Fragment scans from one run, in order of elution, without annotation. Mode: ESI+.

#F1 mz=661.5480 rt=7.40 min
659.4557 999

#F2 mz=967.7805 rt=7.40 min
115.0768 566
184.0752 538
191.1760 519
225.0800 547
273.1412 509
335.2092 584
449.3205 622
450.3219 632
453.2279 584
460.2358 509
473.3565 547
492.3495 584
494.6740 519
523.3779 792
546.5737 603
964.6123 528
965.6442 999
965.7275 745

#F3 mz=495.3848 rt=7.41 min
194.1874 151
199.1300 151
201.1472 220
203.0739 156
248.8072 151
363.2984 171
381.2745 261
421.2782 174
423.2964 153
433.4539 162
437.3044 223
438.3087 162
465.3367 200
481.3909 252
492.3282 156
492.3764 168
492.8217 229
493.3497 999

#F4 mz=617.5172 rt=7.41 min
148.1713 337
194.8419 370
195.9900 428
265.2718 344
271.1696 363
279.1520 402
296.7370 389
317.1722 915
318.1758 389
347.2156 571
377.3026 344
427.3483 551
500.2890 370
569.0740 357
592.3282 409
593.2335 344
615.2881 357
615.4144 999

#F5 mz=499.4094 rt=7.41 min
108.0890 472
121.1005 472
147.0648 472
220.1224 472
245.1415 445
259.1410 845
261.1520 463
329.2469 563
331.2272 463
339.2873 536
353.1817 436
442.3623 863
465.3092 654
465.3544 445
495.8460 491
496.3372 999
496.8439 445
497.3484 663

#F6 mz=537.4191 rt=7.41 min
65.8871 415
71.8869 389
131.0894 432
137.0526 432
142.0703 389
147.1106 398
159.0835 533
203.1702 626
211.0974 449
225.1076 999
281.1299 804
282.1234 491
293.2057 398
321.1214 398
327.2797 406
535.3682 576
535.4080 550
535.4576 491

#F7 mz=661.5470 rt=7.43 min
157.1057 223
209.0844 249
317.1619 227
333.1655 238
359.1826 234
361.2360 322
391.2036 256
419.2460 318
477.3178 377
523.3619 212
561.3868 216
597.3995 223
620.3743 216
640.0574 238
642.4443 260
657.4340 234
658.4202 249
659.4453 999

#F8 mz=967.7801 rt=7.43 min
233.2374 535
247.1351 500
348.8042 526
449.3067 640
459.3190 622
475.3369 666
485.3114 579
503.3420 517
506.3442 622
655.5191 517
711.3613 491
793.9876 666
885.5558 561
947.6050 491
963.6649 921
964.5878 579
965.6797 999
965.8481 491

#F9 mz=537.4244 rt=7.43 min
97.0642 366
160.1160 409
209.0683 374
253.0850 381
258.1464 352
265.1519 352
267.0756 374
281.1345 539
299.1500 352
313.2785 912
328.2950 453
329.3479 388
418.3686 374
431.5309 388
445.4760 366
519.3798 359
535.1831 352
535.3615 999

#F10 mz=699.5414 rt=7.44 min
147.0841 169
181.1194 194
225.1486 169
267.1444 245
307.1667 169
314.8627 191
359.2165 197
363.2605 258
367.2662 175
401.2343 280
402.2361 185
403.2434 369
461.2926 178
510.3977 169
537.3979 283
542.4373 372
696.4816 376
697.4693 999

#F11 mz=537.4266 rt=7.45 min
93.0704 404
133.0984 353
139.0339 397
153.1284 632
189.1250 345
209.0816 345
215.1794 433
235.1313 404
263.1589 353
271.0912 353
315.2317 360
322.1892 397
350.1577 367
420.4988 353
444.2223 426
461.2776 448
534.3784 478
535.3672 999

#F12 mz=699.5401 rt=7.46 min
101.0601 248
155.1029 318
207.0292 265
225.1279 270
237.8858 270
401.2284 840
402.2326 332
423.3458 274
427.2354 442
430.9108 318
445.2624 380
483.3729 332
542.4350 429
635.4779 318
646.2305 283
656.4567 314
695.4789 287
697.4678 999

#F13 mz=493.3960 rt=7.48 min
91.0498 196
108.0911 230
135.1226 347
143.1104 234
145.1036 188
146.1066 188
149.0611 205
181.0861 221
215.1034 255
261.1553 205
357.2369 247
381.2873 209
439.3143 192
453.3314 999
454.3201 305
490.3625 322
491.3108 180
491.3970 259

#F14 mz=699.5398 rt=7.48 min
157.1058 161
226.9563 202
252.1685 161
267.1689 154
321.2513 164
331.1911 177
379.2681 149
401.2300 379
402.2423 149
427.2804 156
445.2563 195
447.2807 379
483.3685 182
497.3846 271
528.7988 179
631.3039 159
696.4559 161
697.4641 999

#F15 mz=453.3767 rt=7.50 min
108.0746 556
120.0878 734
121.0704 594
135.1180 620
147.1152 645
159.1161 708
170.1082 531
199.1415 531
203.1787 898
207.1351 670
221.1357 582
241.0368 556
245.1511 569
251.0773 620
254.2222 569
313.2173 683
450.3289 544
451.3436 999

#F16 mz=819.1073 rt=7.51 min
122.9617 216
124.0180 220
226.9516 373
262.2556 307
280.2598 267
359.1867 220
365.1397 293
503.2695 223
546.3929 231
636.5886 377
655.5963 406
785.5431 512
786.0483 216
786.5665 296
815.5200 443
815.6063 285
816.5281 465
817.5557 999

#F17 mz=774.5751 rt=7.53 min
201.1772 273
226.9517 502
262.0175 303
267.1670 303
311.1761 273
365.1411 283
397.3268 368
398.3398 453
430.9472 278
487.3338 303
573.3133 532
665.4816 388
726.8104 278
741.5088 273
771.4976 999
772.1758 283
772.4944 333
772.5610 592

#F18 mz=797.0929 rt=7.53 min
96.0931 397
184.0762 433
237.1627 411
271.1135 419
365.1377 610
397.3283 448
449.3127 411
455.3471 433
501.3178 470
537.2422 433
759.9866 529
776.5085 536
793.0086 411
793.5302 999
793.5963 749
794.4815 595
794.5438 999
795.5311 801

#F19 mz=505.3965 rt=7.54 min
107.0990 505
108.0870 572
121.0704 662
144.8737 595
176.1364 561
191.0688 505
223.1308 999
237.1165 628
249.1104 584
251.1401 584
318.1671 550
338.7465 763
360.8655 528
427.3484 785
438.3239 572
461.3323 505
463.3146 550
489.3678 550

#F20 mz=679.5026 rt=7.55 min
157.0920 728
171.1057 632
197.0813 400
211.0932 702
310.1313 690
337.1096 586
365.1391 464
407.2461 406
423.1971 702
423.2409 419
424.1885 490
491.3319 999
505.3524 457
675.4368 451
676.4486 722
676.4696 464
677.4337 780
677.4722 889

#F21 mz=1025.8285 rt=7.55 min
81.0970 570
125.0987 560
329.2397 699
332.1761 649
349.9863 599
366.9653 560
389.2495 599
397.3332 589
505.3373 689
505.3859 659
513.3521 630
533.3643 999
537.3777 589
562.3778 769
711.4304 699
729.4440 639
1021.6783 830
1023.6421 649

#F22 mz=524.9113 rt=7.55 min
121.0988 346
141.8926 245
142.9348 386
175.1428 228
189.1167 272
191.1045 272
209.1114 224
241.0521 228
254.9740 228
261.1842 241
342.9022 263
483.3440 333
484.7729 241
491.1236 228
513.0547 228
522.3298 377
522.3937 237
523.3604 999

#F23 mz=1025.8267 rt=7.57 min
281.0726 404
327.2513 630
484.2655 439
493.3410 489
499.3523 425
505.3567 999
519.4076 411
543.3446 538
548.3702 524
561.3752 829
589.4227 475
679.7347 418
961.6204 510
1021.6863 461
1022.6873 581
1022.7321 475
1022.8301 531
1023.6553 453

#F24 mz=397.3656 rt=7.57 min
144.0182 897
144.0779 610
147.1204 728
151.1466 999
159.1130 931
171.1216 610
184.1294 660
204.0103 728
213.1684 762
217.1646 728
217.1968 626
225.1518 813
264.0427 677
291.2581 762
337.1894 694
351.1706 880
374.1313 728
377.6551 762

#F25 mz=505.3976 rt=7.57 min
109.1045 540
111.0458 418
147.0842 369
183.0812 450
237.0064 442
242.2393 401
249.1498 418
258.2553 393
260.7379 385
302.1535 385
328.1188 401
389.1961 450
442.2841 377
451.8536 385
461.3517 418
502.3483 393
502.8369 426
503.3606 999

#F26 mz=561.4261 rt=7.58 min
105.0673 136
171.1136 136
173.2035 144
249.1113 999
249.9159 158
250.1121 211
303.1590 147
305.1342 174
307.1602 142
313.2690 203
317.1784 206
349.2727 136
445.2919 184
445.7914 155
460.7381 139
491.9317 150
524.8591 297
559.3975 259

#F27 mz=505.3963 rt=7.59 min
162.9214 464
231.1016 505
267.8239 608
288.1143 536
309.0819 474
333.9112 495
356.1331 639
365.2193 659
382.8980 474
398.7915 474
434.3119 484
467.0788 505
467.3858 536
478.3500 587
488.4186 587
493.7728 577
502.3735 495
503.3389 999

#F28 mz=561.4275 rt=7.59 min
55.0135 181
97.0663 207
152.0453 181
157.9595 196
158.0820 185
161.1293 219
229.1017 181
249.1087 999
267.1019 177
305.1326 373
325.2042 200
336.2372 185
493.3560 196
524.8669 336
525.3688 181
558.4058 215
558.4561 181
559.3709 351

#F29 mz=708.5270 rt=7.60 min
265.1815 31
365.1314 51
421.2865 31
449.3265 35
484.9748 31
523.3353 42
549.3983 27
641.4174 32
704.4969 60
704.9725 28
705.3807 999
705.4537 167
705.4744 180
705.4932 161
705.6712 30
706.3862 444
706.4636 86
706.9482 58

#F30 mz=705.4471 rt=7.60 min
142.9384 63
151.0329 84
195.0626 95
199.1094 69
239.0921 83
283.1153 111
362.9276 57
369.2205 64
449.3089 69
541.4169 63
585.4281 510
586.4292 194
604.4362 62
625.4270 60
702.4657 81
702.5159 66
703.4943 999
703.5991 67

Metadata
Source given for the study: LapTop
Instrument: maXis
Study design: 47 runs from 96-well plate positions, measured on a maXis instrument.
Study: LapTop v2
